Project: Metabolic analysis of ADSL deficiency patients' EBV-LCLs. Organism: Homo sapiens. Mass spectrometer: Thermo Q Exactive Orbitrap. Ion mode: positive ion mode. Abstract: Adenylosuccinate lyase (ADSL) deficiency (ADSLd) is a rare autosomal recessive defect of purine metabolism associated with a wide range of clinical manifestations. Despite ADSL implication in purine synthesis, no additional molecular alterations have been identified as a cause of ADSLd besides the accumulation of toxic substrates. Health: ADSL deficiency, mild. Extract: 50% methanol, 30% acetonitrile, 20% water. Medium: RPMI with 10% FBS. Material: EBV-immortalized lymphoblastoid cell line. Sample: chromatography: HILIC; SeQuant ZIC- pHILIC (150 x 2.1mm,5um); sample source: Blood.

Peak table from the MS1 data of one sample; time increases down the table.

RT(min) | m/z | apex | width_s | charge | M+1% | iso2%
8.68 | 212.128 | 1.5e5 | 14 | - | - | -
8.68 | 275.258 | 7.9e4 | 48 | - | - | -
8.68 | 340.882 | 7.5e4 | 33 | - | - | -
8.70 | 250.988 | 1.3e5 | 90 | - | - | -
8.70 | 212.033 | 9.8e4 | 44 | - | - | -
8.70 | 133.061 | 7.6e4 | 23 | - | - | -
8.72 | 240.108 | 2.2e5 | 15 | - | - | -
8.72 | 147.984 | 1.5e5 | 92 | - | - | -
8.72 | 439.382 | 1.1e5 | 129 | - | - | -
8.72 | 309.204 | 1.1e5 | 75 | - | - | -
8.72 | 214.117 | 8.2e4 | 75 | - | - | -
8.74 | 245.063 | 9.7e4 | 11 | - | - | -
8.74 | 200.201 | 8.2e4 | 80 | - | - | -
8.74 | 98.071 | 7.8e4 | 20 | - | - | -
8.74 | 129.127 | 7.7e4 | 19 | - | - | -
8.74 | 401.248 | 7.3e4 | 29 | - | - | -
8.76 | 168.946 | 3.8e5 | 116 | - | - | -
8.76 | 103.087 | 1.3e5 | 78 | - | - | -
8.76 | 372.186 | 1.0e5 | 60 | - | - | -
8.76 | 318.900 | 9.8e4 | 42 | - | - | -
8.76 | 212.123 | 9.5e4 | 8 | - | - | -
8.78 | 98.984 | 3.0e5 | 5 | - | - | -
8.78 | 137.984 | 7.5e4 | 18 | - | - | -
8.80 | 111.067 | 3.7e5 | 134 | - | - | -
8.80 | 200.173 | 2.4e5 | 170 | - | - | -
8.80 | 263.074 | 1.7e5 | 20 | - | - | -
8.80 | 172.110 | 1.2e5 | 10 | - | - | -
8.80 | 140.071 | 8.2e4 | 15 | - | - | -
8.83 | 89.107 | 9.3e4 | 27 | - | - | -
8.85 | 391.284 | 1.6e5 | 114 | - | - | -
8.85 | 216.123 | 1.4e5 | 35 | - | - | -
8.85 | 244.079 | 1.1e5 | 34 | - | - | -
8.85 | 520.332 | 9.0e4 | 22 | - | - | -
8.85 | 537.166 | 8.2e4 | 47 | - | - | -
8.85 | 87.092 | 7.7e4 | 85 | - | - | -
8.87 | 226.068 | 1.5e5 | 81 | - | - | -
8.87 | 171.120 | 1.1e5 | 29 | - | - | -
8.87 | 168.102 | 7.6e4 | 22 | - | - | -
8.89 | 262.129 | 1.4e5 | 20 | - | - | -
8.89 | 208.119 | 7.6e4 | 25 | - | - | -
8.91 | 252.159 | 7.4e4 | 47 | - | - | -
8.95 | 212.109 | 1.3e5 | 58 | - | - | -
8.95 | 220.118 | 7.4e4 | 91 | - | - | -
8.97 | 164.029 | 4.1e5 | 10 | - | - | -
8.97 | 184.097 | 1.1e5 | 34 | - | - | -
8.97 | 269.994 | 1.0e5 | 10 | - | - | -
8.97 | 204.022 | 8.8e4 | 9 | - | - | -
8.99 | 159.157 | 8.0e5 | 30 | - | - | -
8.99 | 275.950 | 9.2e4 | 10 | - | - | -
8.99 | 170.129 | 9.1e4 | 14 | - | - | -
8.99 | 217.070 | 7.7e4 | 15 | - | - | -
9.01 | 385.129 | 5.6e5 | 15 | 1 | 16 | -
9.01 | 375.117 | 1.5e5 | 10 | - | - | -
9.01 | 179.107 | 8.6e4 | 40 | - | - | -
9.01 | 174.076 | 7.8e4 | 13 | - | - | -
9.04 | 74.060 | 5.2e5 | 15 | - | - | -
9.04 | 146.081 | 2.3e5 | 67 | - | - | -
9.04 | 204.123 | 2.2e5 | 6 | - | - | -
9.04 | 101.073 | 2.1e5 | 10 | - | - | -
9.04 | 311.026 | 1.7e5 | 9 | - | - | -
9.04 | 274.092 | 1.4e5 | 16 | - | - | -
9.04 | 168.077 | 1.2e5 | 24 | - | - | -
9.04 | 328.160 | 1.1e5 | 34 | - | - | -
9.06 | 129.066 | 4.2e5 | 24 | - | - | -
9.06 | 211.012 | 2.6e5 | 29 | - | - | -
9.06 | 209.978 | 2.4e5 | 15 | - | - | -
9.06 | 186.076 | 2.3e5 | 107 | - | - | -
9.06 | 161.092 | 2.1e5 | 19 | - | - | -
9.06 | 310.113 | 1.4e5 | 18 | - | - | -
9.06 | 528.070 | 1.0e5 | 8 | - | - | -
9.06 | 236.081 | 1.0e5 | 48 | - | - | -
9.06 | 196.097 | 9.1e4 | 100 | - | - | -
9.06 | 224.186 | 9.0e4 | 14 | - | - | -
9.08 | 193.095 | 2.4e5 | 35 | - | - | -
9.08 | 202.107 | 1.7e5 | 144 | - | - | -
9.08 | 141.066 | 1.4e5 | 82 | - | - | -
9.08 | 463.979 | 1.2e5 | 10 | - | - | -
9.08 | 109.076 | 1.2e5 | 99 | - | - | -
9.08 | 130.123 | 9.4e4 | 20 | - | - | -
9.08 | 140.071 | 8.8e4 | 8 | - | - | -
9.08 | 447.160 | 7.4e4 | 11 | - | - | -
9.08 | 413.119 | 7.4e4 | 5 | - | - | -
9.10 | 380.112 | 1.5e5 | 19 | - | - | -
9.10 | 218.102 | 1.0e5 | 110 | - | - | -
9.10 | 101.074 | 9.3e4 | 13 | - | - | -
9.10 | 596.216 | 8.9e4 | 14 | - | - | -
9.10 | 292.103 | 7.7e4 | 14 | - | - | -
9.10 | 402.128 | 7.6e4 | 5 | - | - | -
9.12 | 476.306 | 1.2e5 | 97 | - | - | -
9.12 | 316.162 | 1.2e5 | 23 | - | - | -
9.12 | 199.108 | 1.2e5 | 28 | - | - | -
9.12 | 245.080 | 1.1e5 | 13 | - | - | -
9.12 | 780.633 | 8.9e4 | 16 | - | - | -
9.12 | 232.041 | 8.7e4 | 15 | - | - | -
9.12 | 124.076 | 8.6e4 | 15 | - | - | -
9.12 | 297.148 | 7.8e4 | 15 | - | - | -
9.12 | 71.073 | 7.7e4 | 9 | - | - | -
9.14 | 126.055 | 3.9e5 | 78 | - | - | -
9.14 | 295.000 | 3.0e5 | 25 | - | - | -
9.14 | 145.097 | 2.7e5 | 168 | - | - | -
